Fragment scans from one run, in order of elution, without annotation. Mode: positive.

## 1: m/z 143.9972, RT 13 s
84.082[24], 84.960[100], 86.097[19], 102.971[11], 112.021[4], 113.029[8], 117.040[3]

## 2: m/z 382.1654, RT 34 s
84.959[7], 138.022[6], 156.033[10], 174.046[10], 184.028[95], 185.029[10], 192.055[6], 202.039[100], 203.042[9], 220.049[42], 255.101[5], 283.096[19], 301.107[6]

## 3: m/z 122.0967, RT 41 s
77.039[50], 78.042[6], 79.055[44], 95.050[25], 102.048[3], 103.054[81], 104.059[9], 105.045[24], 105.070[100], 106.073[9]

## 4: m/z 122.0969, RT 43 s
77.039[58], 78.041[3], 79.055[40], 95.051[14], 103.055[66], 104.060[5], 105.046[17], 105.070[100], 106.072[11]

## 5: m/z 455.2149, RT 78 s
116.069[12], 149.070[5], 167.081[6], 195.076[78], 223.072[100], 224.073[10], 241.083[5], 294.149[12], 322.137[5]

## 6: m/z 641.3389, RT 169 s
72.081[11], 127.088[22], 136.075[15], 206.122[18], 216.103[10], 217.118[6], 217.155[21], 227.174[6], 233.131[11], 234.113[23], 235.144[35], 236.149[11], 243.133[6], 244.100[13], 261.124[100], 262.126[10], 279.137[7], 360.192[24], 361.195[7], 477.275[10], 495.285[6], 602.013[11]

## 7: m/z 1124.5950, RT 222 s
183.151[10], 211.143[10], 215.140[100], 388.147[12], 425.276[51], 426.282[15], 487.210[16], 524.348[14], 584.235[17], 601.261[15], 638.383[13], 655.301[11], 666.279[14], 672.332[10], 683.300[62], 684.298[20], 700.325[95], 701.331[28], 797.381[11], 910.467[38], 911.479[20], 1124.595[86]

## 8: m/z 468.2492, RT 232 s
86.097[4], 120.083[5], 121.089[3], 150.054[10], 151.060[3], 156.073[5], 159.086[3], 180.104[4], 225.141[4], 271.143[4], 281.128[8], 283.142[3], 285.163[25], 286.163[4], 301.153[4], 318.185[4], 343.168[19], 344.173[100], 345.177[25], 346.177[4], 466.294[4], 468.245[11]

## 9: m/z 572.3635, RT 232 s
70.066[9], 86.097[18], 115.050[6], 120.080[6], 130.064[5], 132.079[5], 185.164[17], 187.084[7], 188.068[9], 201.124[19], 205.097[9], 213.160[14], 215.138[5], 229.119[14], 246.126[15], 247.131[6], 274.119[8], 302.151[100], 303.154[8], 328.187[31], 329.176[5], 413.278[8]

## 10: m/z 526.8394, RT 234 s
86.097[3], 157.134[5], 185.132[5], 255.065[16], 256.069[5], 274.039[40], 275.043[5], 277.047[100], 278.053[4], 283.043[32], 293.013[4], 295.059[4], 311.024[9], 329.029[10]

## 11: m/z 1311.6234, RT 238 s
127.041[13], 141.019[15], 145.048[67], 163.061[30], 187.060[15], 205.071[100], 206.078[8], 301.092[13], 321.081[9], 337.112[16], 403.339[10], 421.346[48], 422.352[20], 439.356[77], 440.361[11], 457.372[44], 458.374[15], 459.376[7], 553.390[8], 597.381[8], 615.382[15], 633.402[12]

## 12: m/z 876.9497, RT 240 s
70.067[8], 211.146[7], 215.143[9], 252.133[8], 279.136[43], 280.140[10], 302.152[100], 303.154[23], 307.060[8], 312.158[11], 330.169[23], 344.185[27], 351.204[19], 433.187[10], 443.249[38], 475.219[9], 498.296[8], 556.279[9], 574.291[36], 629.329[29], 630.338[9], 875.438[13]

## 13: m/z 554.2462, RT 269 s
148.007[1], 395.252[1], 481.247[2], 484.248[2], 500.218[2], 502.258[1], 518.230[3], 519.239[1], 520.276[1], 536.237[14], 537.243[2], 538.237[1], 538.272[1], 539.284[1], 552.370[1], 554.246[100]

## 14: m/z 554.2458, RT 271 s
229.157[4], 413.259[3], 500.216[3], 502.255[2], 518.230[4], 536.235[10], 537.242[5], 538.288[2], 551.369[2], 554.248[100]

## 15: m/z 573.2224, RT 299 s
166.087[23], 167.086[5], 283.060[20], 291.177[4], 448.141[100], 449.143[22], 450.149[4], 456.351[5], 571.262[4]

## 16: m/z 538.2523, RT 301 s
447.245[3], 465.248[3], 467.276[2], 502.230[14], 503.244[2], 520.242[23], 521.239[5], 538.251[100]

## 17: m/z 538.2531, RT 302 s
251.015[6], 253.009[6], 299.019[29], 301.018[28], 302.028[5], 303.028[7], 502.230[16], 520.239[18], 521.247[14], 535.354[7], 538.249[100]

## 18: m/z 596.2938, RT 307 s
559.295[5], 578.282[9], 579.276[5], 594.276[82], 596.291[100]

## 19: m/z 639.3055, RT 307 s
141.018[5], 301.155[100], 302.159[26], 303.161[5], 391.999[5], 413.176[8], 431.183[39], 602.020[9]

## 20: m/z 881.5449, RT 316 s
337.254[4], 339.270[6], 355.264[100], 356.267[28], 357.279[60], 358.282[12], 373.274[74], 374.277[20], 375.284[5], 391.280[4]

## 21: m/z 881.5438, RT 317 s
321.255[4], 337.253[6], 339.266[8], 340.275[3], 355.264[100], 356.268[26], 357.279[56], 358.283[11], 373.273[66], 374.278[16], 375.286[3], 391.284[4]

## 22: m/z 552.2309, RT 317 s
135.121[6], 323.164[4], 357.277[6], 395.226[52], 396.227[14], 397.270[4], 413.238[96], 414.240[30], 415.244[8], 431.247[31], 432.257[12], 449.259[7], 493.193[74], 494.195[19], 495.198[10], 511.203[100], 512.208[19], 513.214[5], 529.213[69], 530.217[17], 531.213[9], 547.221[15]

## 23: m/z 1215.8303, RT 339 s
435.249[4], 819.506[26], 820.512[29], 821.523[100], 822.527[50], 823.537[45], 824.541[16], 825.533[9]

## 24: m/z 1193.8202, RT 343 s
411.250[5], 413.267[100], 414.270[25], 415.272[3], 431.276[3], 803.541[13], 804.544[5]

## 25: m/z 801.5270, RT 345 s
411.251[100], 412.254[28], 413.266[23], 414.270[6]

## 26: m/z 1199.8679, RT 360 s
413.267[5], 415.283[100], 416.286[26], 417.289[4], 433.293[15], 434.296[3], 807.574[18], 808.578[10]

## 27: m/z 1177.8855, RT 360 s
339.269[7], 357.280[100], 358.283[28], 359.286[3], 375.290[20], 376.293[5], 767.583[3], 785.593[16], 786.596[9]

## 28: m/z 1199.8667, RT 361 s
413.267[18], 414.269[5], 415.282[100], 416.286[26], 417.290[4], 433.293[14], 434.297[4], 807.574[19], 808.578[10]

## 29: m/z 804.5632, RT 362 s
355.264[5], 356.266[3], 357.280[36], 358.282[10], 373.275[4], 408.311[3], 411.266[4], 413.267[100], 414.270[26], 415.282[75], 416.286[14], 433.293[10], 608.417[4], 608.922[3]

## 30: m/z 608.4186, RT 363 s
247.169[4], 261.184[4], 275.201[4], 339.268[6], 357.280[100], 358.282[28], 401.254[5], 402.259[5], 410.259[14], 410.760[5], 411.262[8], 413.238[6], 429.232[24], 430.234[8], 431.247[22], 432.252[5], 447.242[37], 448.248[10], 449.258[23], 450.261[8], 465.254[9], 467.268[11]

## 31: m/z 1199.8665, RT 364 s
413.267[48], 414.270[14], 415.283[100], 416.286[26], 417.289[5], 433.293[14], 434.297[4], 807.574[16], 808.577[9]

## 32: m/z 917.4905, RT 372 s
917.488[100]

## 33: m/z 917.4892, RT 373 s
917.486[100]

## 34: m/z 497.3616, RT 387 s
95.088[16], 121.102[5], 135.116[6], 149.132[6], 159.116[7], 161.131[10], 173.131[8], 177.163[5], 179.070[6], 184.072[16], 189.164[6], 201.160[6], 203.176[5], 215.175[5], 217.162[5], 217.192[5], 219.172[9], 245.190[6], 255.212[8], 439.360[9], 457.361[6], 497.358[100]

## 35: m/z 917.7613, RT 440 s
135.118[7], 149.132[12], 161.134[7], 177.165[13], 189.164[7], 203.183[22], 205.199[7], 215.182[14], 217.194[8], 219.177[9], 221.191[17], 233.188[7], 247.204[12], 273.219[9], 383.336[9], 411.366[7], 423.362[94], 424.366[45], 425.370[11], 441.249[7], 441.372[100], 442.376[50]

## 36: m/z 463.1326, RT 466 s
73.047[12], 149.045[6], 207.031[29], 208.035[7], 223.063[75], 224.062[21], 225.045[97], 226.045[27], 227.038[16], 267.001[9], 281.052[45], 282.052[17], 283.032[15], 284.037[4], 285.016[21], 286.010[7], 299.063[100], 300.061[24], 301.053[12], 355.070[8], 357.071[4], 359.033[4]

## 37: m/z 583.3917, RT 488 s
331.212[5], 447.293[5], 583.393[100]

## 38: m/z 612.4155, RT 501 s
283.261[10], 447.302[7], 612.415[100]

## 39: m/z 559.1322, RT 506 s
73.048[5], 223.064[15], 224.065[5], 225.044[8], 226.044[3], 227.043[6], 268.001[3], 268.994[3], 283.049[7], 285.008[6], 286.010[5], 287.007[5], 299.064[7], 301.064[6], 302.061[3], 355.072[7], 356.070[7], 357.070[13], 358.070[6], 359.064[3], 373.100[3], 559.132[100]

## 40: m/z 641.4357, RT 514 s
184.892[5], 283.264[14], 311.297[9], 389.252[5], 391.309[4], 639.602[7], 641.435[100]

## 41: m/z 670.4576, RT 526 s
311.290[6], 563.381[5], 670.457[100]

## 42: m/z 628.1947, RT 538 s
73.048[10], 149.045[10], 223.065[58], 224.065[15], 225.044[22], 266.999[21], 281.052[20], 282.052[7], 285.009[26], 287.009[6], 297.082[9], 299.063[39], 300.062[9], 301.062[6], 341.022[11], 355.071[100], 356.071[37], 357.069[24], 359.028[20], 371.102[22], 373.096[7], 429.090[9]

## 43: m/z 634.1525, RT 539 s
223.064[8], 225.064[5], 227.045[3], 266.994[3], 267.998[3], 270.979[2], 283.270[4], 284.044[3], 285.008[5], 287.010[3], 300.068[3], 301.064[3], 302.064[2], 311.297[5], 355.074[4], 356.070[8], 357.068[9], 358.069[9], 359.064[7], 362.034[3], 374.112[4], 634.150[100]

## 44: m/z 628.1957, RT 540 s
73.048[14], 223.064[63], 224.064[7], 225.045[16], 267.000[24], 281.052[15], 282.050[8], 285.010[40], 286.012[10], 287.010[6], 297.086[8], 299.062[49], 300.063[11], 341.019[10], 355.071[100], 356.070[32], 357.069[22], 359.030[17], 360.031[8], 371.101[24], 429.091[9], 625.037[7]

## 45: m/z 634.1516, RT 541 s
223.062[4], 224.067[6], 225.059[3], 268.998[3], 283.052[5], 283.263[4], 286.009[7], 287.007[3], 301.069[4], 302.055[5], 309.281[3], 311.296[5], 344.022[4], 355.067[5], 356.072[8], 357.068[14], 358.072[7], 371.096[4], 372.106[4], 373.100[3], 374.094[5], 634.154[100]

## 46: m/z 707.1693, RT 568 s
73.047[4], 223.066[7], 224.062[4], 225.051[4], 227.042[3], 281.051[3], 286.008[4], 287.005[3], 299.063[4], 301.059[6], 355.070[11], 356.069[10], 357.070[14], 358.069[7], 359.032[5], 360.030[4], 361.026[7], 372.101[5], 373.100[3], 429.091[3], 431.089[6], 707.170[100]

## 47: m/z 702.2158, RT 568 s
149.045[12], 223.065[46], 225.046[18], 266.999[15], 281.052[18], 282.054[8], 283.050[8], 285.010[31], 297.085[10], 299.063[43], 300.065[11], 301.061[9], 341.020[18], 355.072[100], 356.072[30], 357.069[25], 359.029[39], 360.029[10], 371.100[24], 372.103[9], 429.091[22], 431.087[9]

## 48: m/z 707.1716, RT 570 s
73.047[4], 223.064[8], 224.066[6], 225.048[4], 267.000[3], 281.055[3], 285.013[5], 287.007[3], 299.063[10], 300.066[4], 301.065[4], 341.018[3], 355.073[16], 356.073[6], 357.070[18], 358.071[6], 359.044[3], 360.029[4], 361.024[6], 373.106[8], 431.088[4], 707.170[100]

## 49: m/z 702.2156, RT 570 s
149.045[9], 207.032[10], 223.065[52], 224.063[9], 225.045[17], 267.001[18], 281.053[16], 285.009[27], 286.012[9], 299.063[36], 300.067[11], 341.020[17], 355.072[100], 356.072[28], 357.067[18], 359.028[37], 360.030[10], 371.102[22], 372.103[9], 429.091[21], 430.086[9], 445.121[9]

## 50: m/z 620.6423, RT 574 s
269.939[3], 289.944[6], 290.928[4], 331.954[9], 333.950[3], 351.962[7], 353.957[4], 373.971[3], 393.970[20], 395.967[4], 413.978[12], 415.973[12], 455.990[21], 457.987[6], 475.994[18], 477.989[34], 478.991[3], 540.007[100], 541.011[10], 558.017[30], 559.022[3]

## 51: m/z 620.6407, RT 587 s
125.992[4], 269.938[4], 289.942[5], 291.939[4], 331.955[12], 333.949[4], 351.960[8], 353.957[4], 373.967[4], 393.973[18], 395.968[4], 413.978[15], 415.973[13], 455.990[15], 457.984[6], 475.996[21], 477.991[41], 478.986[4], 540.008[100], 541.009[10], 558.018[30], 559.021[4]

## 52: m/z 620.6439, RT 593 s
269.937[3], 289.944[5], 290.929[3], 291.942[4], 331.956[10], 333.951[4], 351.961[6], 353.956[4], 373.966[5], 393.972[18], 413.979[11], 415.975[12], 455.988[17], 457.985[5], 475.995[20], 477.992[37], 478.987[5], 540.007[100], 541.008[11], 558.018[32]

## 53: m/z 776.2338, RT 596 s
149.045[8], 167.056[7], 223.065[38], 225.046[11], 266.999[13], 281.051[25], 285.010[19], 297.085[8], 299.063[51], 300.064[12], 341.019[15], 355.072[100], 356.072[31], 357.069[13], 359.031[35], 360.031[13], 371.101[35], 372.104[9], 373.091[7], 429.091[22], 430.090[11], 445.124[8]

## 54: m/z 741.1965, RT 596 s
147.065[12], 149.045[36], 167.056[22], 221.083[17], 225.045[26], 239.094[23], 240.100[10], 281.051[43], 282.053[12], 285.011[11], 299.064[100], 300.064[34], 301.063[12], 341.017[19], 344.978[19], 355.070[34], 359.029[50], 360.029[19], 361.029[17], 415.038[33], 416.036[13], 429.089[20]

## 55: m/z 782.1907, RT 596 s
223.062[6], 226.044[4], 285.014[6], 286.012[7], 287.011[5], 299.066[8], 300.068[7], 301.061[5], 355.071[11], 356.066[13], 357.069[18], 358.068[7], 359.029[9], 359.067[6], 362.025[5], 371.098[6], 372.106[5], 373.103[6], 374.099[6], 431.090[6], 432.082[6], 782.188[100]

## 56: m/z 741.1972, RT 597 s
73.049[12], 147.065[17], 149.046[40], 167.056[26], 221.084[23], 225.045[24], 239.094[24], 281.051[58], 282.052[21], 283.052[13], 299.062[100], 300.063[27], 301.061[12], 341.018[25], 342.019[13], 343.017[12], 355.069[22], 359.029[58], 360.027[18], 415.039[32], 416.039[11], 429.092[21]

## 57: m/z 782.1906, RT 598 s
190.904[5], 223.063[8], 224.062[5], 225.062[11], 285.005[6], 287.006[7], 299.064[8], 300.062[5], 301.061[6], 342.014[5], 343.020[5], 355.066[12], 356.070[9], 357.069[20], 358.073[4], 359.023[4], 361.018[4], 362.028[4], 371.106[6], 372.105[4], 373.101[5], 782.190[100]

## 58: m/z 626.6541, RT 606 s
351.968[3], 355.076[4], 393.972[5], 394.971[3], 476.997[4], 478.995[5], 540.006[5], 541.008[13], 542.011[7], 559.022[5], 622.026[4], 623.034[100], 624.036[68], 625.039[10]

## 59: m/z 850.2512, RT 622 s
149.046[7], 167.056[7], 223.062[21], 224.065[6], 225.047[10], 281.053[14], 285.013[11], 297.083[10], 299.060[23], 300.063[10], 341.018[14], 355.071[100], 356.071[40], 357.070[24], 359.026[22], 371.103[42], 372.102[14], 373.091[8], 429.088[21], 430.091[11], 445.119[17], 446.115[7]

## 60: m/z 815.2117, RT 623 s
149.046[14], 167.057[22], 221.086[25], 225.045[16], 239.097[37], 266.999[17], 281.049[21], 282.059[6], 285.011[12], 299.063[49], 300.064[10], 301.060[8], 341.018[10], 355.069[100], 356.072[29], 357.066[18], 359.029[17], 360.028[8], 415.040[11], 416.039[8], 429.087[7], 489.055[6]

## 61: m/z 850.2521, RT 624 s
223.065[19], 225.044[6], 267.000[7], 281.052[13], 285.012[10], 297.084[7], 299.064[25], 300.064[7], 301.062[5], 341.019[11], 355.071[100], 356.071[33], 357.070[24], 359.028[25], 360.031[7], 361.030[5], 371.102[33], 372.103[10], 373.093[6], 429.089[25], 430.094[8], 445.120[10]

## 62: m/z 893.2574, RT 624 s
149.047[7], 223.064[14], 225.045[9], 239.093[12], 281.053[14], 285.011[10], 297.078[6], 299.064[16], 300.062[7], 355.071[100], 356.071[31], 357.071[17], 359.025[22], 360.026[7], 361.027[7], 371.102[27], 372.106[12], 373.083[8], 415.040[9], 429.092[21], 430.090[10], 445.117[9]

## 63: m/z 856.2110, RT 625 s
223.069[25], 224.066[20], 225.052[19], 285.012[18], 299.063[33], 300.065[15], 301.057[16], 341.021[20], 355.070[50], 356.071[64], 357.066[82], 358.065[30], 359.031[22], 359.071[17], 360.030[19], 361.025[26], 371.098[22], 372.100[18], 373.096[24], 431.085[16], 432.089[15], 856.207[100]

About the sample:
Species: Acinonyx jubatus
Mass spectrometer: maXis
Preparation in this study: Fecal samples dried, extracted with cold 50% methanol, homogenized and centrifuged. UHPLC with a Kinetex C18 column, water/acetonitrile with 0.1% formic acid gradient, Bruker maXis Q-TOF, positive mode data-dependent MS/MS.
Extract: 50% methanol
Material: feces
Treatment: diet transition phase 2
Method: C18 UHPLC, maXis Q-TOF, positive mode
Title: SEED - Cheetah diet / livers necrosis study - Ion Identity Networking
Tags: cheetah, liver, diet, food, fecal
